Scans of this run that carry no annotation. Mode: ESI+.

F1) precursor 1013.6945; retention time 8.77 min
(332.1930 16);(333.2025 24);(389.2281 17);(501.3499 16);(557.3427 21);(571.3539 16);(573.3467 20);(589.3673 17);(597.3787 26);(603.3387 18);(617.3563 16);(627.3759 17);(629.3724 22);(683.4684 20);(699.4349 17);(739.4807 32);(741.4616 20);(743.4727 17);(753.4628 17);(757.4536 19);(763.4728 16);(777.5150 17);(781.4836 19);(825.5394 17);(837.5152 25);(851.5814 31);(852.5726 17);(866.5887 23);(883.5512 21);(885.5895 17);(923.5936 41);(924.6013 31);(925.5978 39);(926.6061 24);(1011.6793 100);(1013.6890 73).

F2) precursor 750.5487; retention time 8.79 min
(98.1077 2);(137.1014 2);(147.1205 2);(160.1282 1);(175.1471 2);(179.1426 1);(184.0741 2);(185.1263 2);(187.1072 1);(189.0893 2);(189.1317 1);(197.1294 1);(207.1739 1);(215.1736 2);(229.1623 1);(241.1418 1);(259.2026 1);(265.2511 1);(275.2017 2);(277.2079 1);(283.1541 2);(293.2139 2);(313.2068 1);(339.2870 2);(354.4057 2);(357.2375 2);(409.2995 1);(438.2530 1);(496.3221 2);(565.3816 3);(566.3876 2);(622.3469 2);(635.4578 3);(653.4708 2);(748.5443 2);(750.5474 100).

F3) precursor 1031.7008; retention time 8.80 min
(181.0487 11);(333.2032 17);(335.2190 16);(377.1528 12);(389.2251 13);(405.2258 15);(445.2595 15);(491.2604 11);(557.3333 12);(587.3527 15);(601.3623 14);(613.3704 14);(617.3688 15);(629.3622 24);(641.3763 16);(643.3977 16);(699.4369 14);(701.3871 13);(701.4536 14);(715.4496 11);(717.4555 20);(755.4736 14);(769.4824 16);(783.4978 26);(785.4890 11);(813.4816 14);(813.5876 11);(857.5786 21);(903.5704 15);(925.6064 21);(941.6373 11);(943.6144 88);(944.6119 52);(945.6213 15);(1029.6956 19);(1031.7014 100).

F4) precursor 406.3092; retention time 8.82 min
(136.1034 4);(144.0875 6);(145.0890 8);(155.0882 5);(172.1115 6);(188.1055 8);(195.1163 5);(196.1105 12);(199.1287 4);(209.1173 9);(221.1355 6);(222.1299 7);(225.1526 7);(226.1233 6);(227.1376 6);(235.1508 6);(237.1376 6);(238.1411 5);(248.1438 10);(253.1441 7);(254.1531 10);(263.1699 7);(264.1723 5);(266.1512 13);(267.1609 5);(280.1678 15);(281.1731 20);(282.1856 9);(283.1881 6);(324.2680 9);(362.2840 20);(363.2790 7);(364.2666 7);(378.2899 6);(389.2948 5);(406.3100 100).

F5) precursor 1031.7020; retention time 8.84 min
(319.1493 13);(429.2282 14);(557.3397 15);(571.3470 13);(587.3566 22);(589.3350 40);(590.3369 13);(601.3403 13);(603.3481 14);(629.3716 35);(630.3705 19);(643.3831 22);(699.4532 17);(729.4562 14);(737.4579 13);(741.4561 26);(742.4601 16);(743.4767 19);(755.4680 24);(756.4697 14);(757.4882 13);(758.4997 13);(781.4902 26);(782.4906 15);(783.5032 14);(813.4727 13);(869.5754 19);(871.5826 17);(901.5726 21);(902.5634 14);(903.5824 31);(904.5940 14);(943.6183 42);(944.6107 16);(1029.6853 19);(1031.7026 100).

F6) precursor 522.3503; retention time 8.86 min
(95.0869 23);(121.1131 11);(139.1148 13);(141.0920 12);(145.0992 12);(152.1195 16);(158.1526 12);(161.0998 22);(178.0916 12);(190.1393 12);(199.0256 19);(201.1613 20);(223.1650 13);(229.1458 13);(268.2973 39);(270.3140 22);(282.3127 13);(291.1524 13);(296.3332 21);(309.1018 12);(311.2715 13);(328.3472 20);(339.2511 12);(353.2281 17);(356.3859 17);(365.1659 15);(381.3302 12);(433.3772 13);(442.3452 16);(462.3945 13);(506.5569 13);(513.4433 11);(519.4361 11);(519.4657 22);(520.4908 16);(520.5804 100).

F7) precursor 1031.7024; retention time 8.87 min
(317.2099 25);(377.1513 24);(429.2254 27);(433.2575 24);(461.2448 25);(527.3319 19);(557.3392 23);(587.3554 19);(589.3376 36);(613.3436 20);(613.3753 27);(617.3576 27);(627.3522 20);(629.3666 37);(631.3684 19);(641.3694 19);(643.3799 27);(653.3751 25);(657.4064 23);(741.4645 36);(742.4630 18);(743.4637 25);(744.4741 20);(769.4911 33);(770.4692 18);(773.4504 28);(774.4451 21);(781.4839 37);(782.4899 27);(857.5720 21);(869.5853 25);(901.5778 31);(903.5690 58);(904.5837 27);(1029.6781 23);(1031.7007 100).

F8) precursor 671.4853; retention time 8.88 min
(139.0359 6);(153.0531 9);(209.1135 16);(211.0576 12);(223.1301 10);(247.1316 8);(263.1625 10);(267.1211 5);(303.1576 13);(303.2249 5);(317.2064 8);(335.1835 5);(335.2160 16);(336.2202 6);(337.2730 17);(359.2524 6);(391.2436 14);(418.2671 20);(419.2740 8);(431.2755 45);(432.2807 13);(445.2884 15);(473.3218 6);(485.3253 6);(487.3388 14);(488.3415 9);(531.3664 6);(541.3808 7);(542.3920 37);(543.3967 12);(583.3985 100);(584.4003 34);(585.3950 6);(653.4722 18);(654.4771 9);(671.4860 27).

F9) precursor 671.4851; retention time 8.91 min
(95.0874 2);(207.0984 15);(208.1017 3);(263.1222 9);(277.2165 3);(317.2054 3);(335.1499 4);(335.2245 3);(337.2742 6);(338.2745 3);(359.2493 5);(361.2004 3);(391.2440 4);(431.2726 3);(449.2542 2);(473.3268 3);(485.2986 2);(531.3675 2);(541.3493 4);(542.3713 2);(543.3651 100);(544.3701 32);(545.3737 5);(583.3977 9);(584.3972 2);(653.4802 3);(671.4889 6).

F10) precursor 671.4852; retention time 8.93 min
(153.1243 2);(207.0987 10);(209.1115 4);(263.1246 14);(281.1343 2);(335.1471 6);(335.2263 3);(337.2757 4);(338.2788 2);(339.2828 3);(373.2458 2);(391.2029 2);(391.2373 3);(418.2638 2);(431.2572 2);(449.2608 2);(541.3499 2);(542.3616 3);(543.3661 100);(544.3690 32);(545.3644 5);(573.4972 2);(583.3945 3);(671.4932 5).

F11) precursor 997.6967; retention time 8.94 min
(333.2026 11);(335.2163 29);(557.3486 14);(605.3649 13);(613.3693 11);(685.4729 12);(701.4571 15);(717.4614 13);(727.4771 16);(728.4932 11);(729.4792 11);(739.4850 13);(740.4854 11);(741.4907 12);(757.4870 37);(758.5002 20);(769.5014 13);(781.4898 42);(782.4929 17);(796.5785 13);(797.5287 14);(798.5396 13);(821.5335 16);(851.5688 18);(867.5843 15);(869.5770 46);(870.5828 25);(891.5994 23);(892.6091 18);(909.6072 100);(910.6091 73);(911.6111 31);(979.6941 14);(980.6859 12);(995.6915 18);(997.6979 80).

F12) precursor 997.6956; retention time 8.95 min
(335.2206 39);(433.2558 19);(517.3466 20);(557.3398 28);(597.3667 18);(667.4589 18);(685.4606 17);(686.4705 18);(701.4579 16);(727.4849 23);(728.4824 19);(739.4796 16);(740.4929 15);(757.4848 54);(758.4891 34);(769.4864 17);(779.5026 21);(781.4891 52);(782.4885 22);(796.5862 23);(797.5219 22);(821.5173 21);(822.5303 17);(851.5724 34);(852.5773 15);(869.5784 44);(870.5817 40);(891.5941 32);(892.5995 24);(907.5932 25);(909.6065 100);(910.6131 56);(911.6119 22);(979.6895 22);(995.6824 26);(997.6949 95).

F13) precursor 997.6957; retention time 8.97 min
(333.2047 28);(335.2221 49);(405.2662 20);(433.2582 29);(517.3496 18);(555.3646 26);(557.3501 25);(597.3820 37);(667.4491 23);(670.4021 18);(685.4590 37);(717.4606 19);(727.4807 23);(739.4675 28);(740.4878 26);(757.4813 44);(769.4862 19);(779.5158 24);(781.4888 32);(782.5059 21);(796.5756 21);(797.5137 20);(803.4998 19);(819.5159 23);(820.5016 22);(821.5295 46);(822.5164 19);(869.5754 53);(889.5751 19);(891.6105 30);(907.5956 51);(908.6079 29);(909.6044 100);(910.6075 48);(995.6824 65);(997.6975 94).

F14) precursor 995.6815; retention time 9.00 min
(207.0974 39);(247.1283 34);(317.2087 53);(335.2177 42);(445.2563 53);(543.3293 47);(557.3448 44);(571.3524 42);(601.3647 38);(613.3740 39);(627.3854 36);(629.3596 40);(645.3979 50);(668.4536 35);(669.3962 83);(683.4102 37);(683.4507 36);(685.4259 35);(685.4678 42);(717.4612 43);(725.4751 35);(740.4850 40);(741.4645 36);(755.4678 45);(757.4883 70);(769.4919 43);(779.4714 35);(781.4946 58);(849.5464 37);(851.5569 37);(869.5724 88);(870.5781 50);(907.5983 100);(909.6038 84);(910.6201 48);(995.6860 99).

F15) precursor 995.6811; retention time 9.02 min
(207.1005 20);(335.2144 43);(445.2583 26);(557.3455 36);(611.3613 20);(628.3960 28);(629.3666 37);(651.3849 23);(667.4176 22);(669.4045 50);(681.4153 21);(683.4337 21);(685.4655 28);(709.4166 24);(725.4541 22);(727.4796 20);(740.4746 25);(742.4510 21);(755.4686 30);(763.4864 28);(779.4798 53);(780.4682 23);(781.4824 44);(795.4880 21);(821.5257 24);(849.5402 21);(851.5571 22);(867.5621 52);(869.5887 41);(870.5869 31);(907.5978 61);(908.5887 24);(909.6144 61);(910.6149 27);(949.6376 22);(995.6843 100).

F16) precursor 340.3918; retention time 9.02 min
(95.0463 2);(95.0871 3);(96.0792 2);(100.0751 2);(109.1022 2);(111.0968 2);(121.1056 2);(142.1263 2);(149.0743 2);(226.2564 2);(242.1907 2);(249.0930 2);(252.2658 2);(256.2583 3);(270.2792 5);(282.3151 56);(283.3152 3);(284.3196 2);(298.3098 4);(310.2783 2);(320.3300 9);(321.3319 6);(338.3414 42);(340.3922 100).

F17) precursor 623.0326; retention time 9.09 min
(247.9311 4);(269.9355 4);(287.9464 5);(289.9417 7);(291.9371 4);(331.9548 12);(351.9593 9);(352.9444 5);(353.9533 5);(373.9631 5);(393.9699 22);(413.9775 14);(415.9700 12);(455.9845 20);(457.9823 6);(475.9930 21);(477.9892 37);(478.9827 4);(540.0057 93);(541.0066 10);(558.0179 40);(620.7072 40);(623.0329 100).

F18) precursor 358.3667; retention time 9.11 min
(171.1965 3);(198.2255 4);(201.1725 2);(254.3035 2);(268.2990 5);(282.0183 2);(282.3145 67);(283.3162 12);(284.3307 100);(285.3324 16);(286.3335 5);(296.3263 3);(310.3447 4);(355.4099 13);(356.3903 16);(356.4123 20).

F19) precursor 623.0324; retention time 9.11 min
(245.9373 4);(269.9374 4);(287.9483 6);(289.9454 8);(290.9248 4);(291.9388 6);(311.9511 4);(331.9536 12);(351.9620 7);(353.9551 6);(354.9431 4);(373.9621 4);(391.9781 5);(393.9699 24);(395.9653 6);(413.9775 18);(415.9739 14);(455.9868 20);(457.9831 6);(475.9937 31);(477.9885 40);(478.9859 5);(540.0061 99);(541.0067 13);(558.0199 28);(620.7052 57);(623.0325 100).

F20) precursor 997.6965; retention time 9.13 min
(247.1302 20);(317.2074 33);(335.2157 57);(445.2534 19);(505.2732 23);(597.3760 42);(599.3757 19);(605.3632 20);(613.3692 19);(627.3849 24);(628.3963 21);(639.3889 22);(645.3987 27);(667.4564 22);(669.3997 38);(685.4498 19);(709.4260 22);(725.4951 30);(739.4827 38);(740.4813 24);(757.4901 37);(758.4890 21);(769.4866 19);(779.5045 34);(780.5110 26);(781.5168 20);(797.5187 20);(809.5270 19);(821.5224 67);(822.5227 34);(891.6000 36);(892.5998 29);(909.6078 100);(910.6144 60);(911.6141 33);(997.6995 58).

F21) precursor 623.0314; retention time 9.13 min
(125.9930 4);(269.9380 5);(287.9464 4);(289.9414 6);(291.9320 5);(300.3276 4);(309.9521 3);(331.9518 11);(351.9587 6);(353.9557 6);(393.9702 18);(395.9662 5);(413.9778 13);(415.9741 16);(455.9871 19);(457.9836 6);(475.9939 21);(477.9895 39);(540.0062 100);(541.0110 9);(558.0173 28);(559.0222 4);(620.7051 55);(623.0324 93).

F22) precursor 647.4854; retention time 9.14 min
(139.0375 12);(153.0556 8);(198.0498 13);(209.1157 18);(211.0561 11);(223.1305 9);(247.1281 11);(259.2020 12);(263.1656 6);(276.2340 8);(277.2112 6);(279.2253 10);(303.1541 16);(313.2694 16);(314.2769 6);(335.2173 18);(335.2546 16);(336.2529 8);(391.2454 9);(407.2782 33);(408.2659 9);(421.2856 6);(463.3418 11);(477.3547 6);(507.3700 6);(517.3816 6);(518.3913 26);(519.3958 12);(531.4024 6);(559.3965 100);(560.3998 38);(561.3958 6);(589.4889 6);(629.4699 13);(630.4816 9);(647.4784 18).

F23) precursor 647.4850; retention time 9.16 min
(109.0970 10);(123.0891 14);(153.0554 15);(159.1088 12);(198.0460 25);(207.0955 13);(209.1157 18);(221.1314 16);(223.1315 11);(238.1930 11);(247.1305 24);(259.2026 21);(263.1610 19);(277.2333 11);(279.2234 16);(313.2736 11);(333.1967 12);(335.2013 14);(391.1985 12);(391.2397 39);(407.2753 18);(408.2802 10);(411.3470 12);(412.3772 11);(463.3213 12);(464.3377 12);(503.3598 13);(519.3606 100);(519.4100 15);(520.3646 35);(547.4227 12);(559.3956 26);(560.4069 20);(561.4020 14);(632.6016 10);(645.4872 13).

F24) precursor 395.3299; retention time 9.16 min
(97.0636 8);(105.0711 11);(116.1450 9);(135.1194 8);(149.1299 11);(155.0875 13);(159.1214 9);(171.1157 15);(173.0992 28);(174.1020 8);(181.1004 10);(183.1164 27);(187.1112 14);(195.1174 15);(197.1292 15);(199.1091 11);(208.1250 12);(209.1297 9);(211.1529 10);(213.1240 8);(214.1765 7);(215.1427 12);(216.1501 7);(223.1488 8);(227.1442 21);(229.1591 11);(241.1608 13);(251.1791 10);(268.1790 26);(269.1828 8);(272.2931 8);(293.2264 9);(351.3123 9);(354.3842 7);(393.2071 11);(395.3284 100).

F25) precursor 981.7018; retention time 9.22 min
(317.2122 14);(319.2198 12);(335.2170 35);(433.2584 11);(487.3435 13);(501.3501 13);(581.3871 16);(597.3701 13);(627.3788 12);(629.4078 12);(651.4539 14);(667.4478 14);(669.4758 21);(685.4512 12);(711.4771 14);(723.4773 18);(724.4870 19);(741.4961 41);(742.4995 12);(751.5275 11);(753.4967 14);(763.5023 11);(764.5214 17);(780.5886 14);(781.5190 27);(781.5884 13);(805.5248 37);(806.5342 30);(853.6018 12);(875.6022 38);(876.6089 19);(893.6082 100);(894.6208 60);(895.6229 27);(963.6938 20);(981.7128 46).

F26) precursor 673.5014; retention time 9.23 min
(109.1004 7);(119.0899 4);(149.1394 5);(163.1561 5);(173.1329 4);(207.0991 11);(241.1510 7);(261.2205 4);(263.1280 18);(264.1279 6);(275.2006 5);(277.2181 4);(285.2108 4);(296.1621 4);(305.2573 4);(313.2761 5);(317.2530 6);(339.2828 10);(340.2895 4);(361.2714 6);(449.2347 4);(504.3725 5);(505.3449 5);(534.3906 4);(545.3065 6);(545.3814 100);(546.3829 31);(548.3821 4);(574.4822 5);(575.4907 4);(577.5204 6);(585.4113 4);(671.2528 4);(671.3854 61);(671.4799 6);(671.5294 4).

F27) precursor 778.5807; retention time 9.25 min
(139.0788 1);(151.1515 1);(161.0950 1);(170.1128 1);(171.1161 1);(184.0715 2);(189.1702 1);(225.1259 1);(225.1799 1);(278.2207 1);(325.2144 1);(329.2059 1);(335.2185 1);(337.2331 1);(348.2964 1);(377.3161 1);(433.3040 5);(434.3083 2);(435.3177 2);(442.2412 1);(451.3145 1);(463.3099 1);(482.3994 1);(496.3269 1);(525.2922 1);(577.3773 1);(616.5350 1);(627.4472 1);(631.4418 1);(689.4296 1);(689.4662 2);(690.4396 1);(774.6411 1);(775.5110 1);(775.6230 1);(778.5826 100).

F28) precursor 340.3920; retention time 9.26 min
(95.0880 3);(113.0837 3);(146.0620 2);(174.0438 4);(177.1634 3);(270.2715 2);(279.1130 2);(320.3279 3);(338.3448 24);(340.3939 100).

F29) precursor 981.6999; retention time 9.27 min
(265.1441 20);(317.2026 27);(445.2503 21);(489.2721 25);(541.3594 29);(613.3759 20);(667.4602 25);(669.4750 31);(701.4612 26);(711.4696 19);(723.4937 25);(724.4858 20);(739.4875 20);(741.4990 70);(742.5045 44);(753.4756 20);(765.4927 60);(766.4922 44);(780.5925 22);(803.5147 35);(804.5150 24);(805.5179 19);(835.5739 58);(836.5764 28);(853.5757 80);(854.5774 56);(855.5806 19);(875.5995 29);(891.6037 44);(892.6069 32);(893.6158 100);(894.6224 55);(895.6217 29);(963.6907 21);(964.7011 19);(981.6982 94).

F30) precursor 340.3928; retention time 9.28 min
(110.1074 3);(112.1117 3);(149.1025 3);(181.8214 2);(197.1377 2);(198.0760 3);(232.9435 2);(282.2555 2);(322.3494 5);(338.3406 13);(340.3943 100).

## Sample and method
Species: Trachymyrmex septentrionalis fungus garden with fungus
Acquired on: maXis
Study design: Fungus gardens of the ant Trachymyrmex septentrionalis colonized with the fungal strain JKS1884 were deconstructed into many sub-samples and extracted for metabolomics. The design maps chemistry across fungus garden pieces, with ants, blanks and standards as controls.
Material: fungus garden
Method: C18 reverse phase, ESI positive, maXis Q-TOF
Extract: dichloromethane-methanol 2:1
Strain: JKS1884
Title: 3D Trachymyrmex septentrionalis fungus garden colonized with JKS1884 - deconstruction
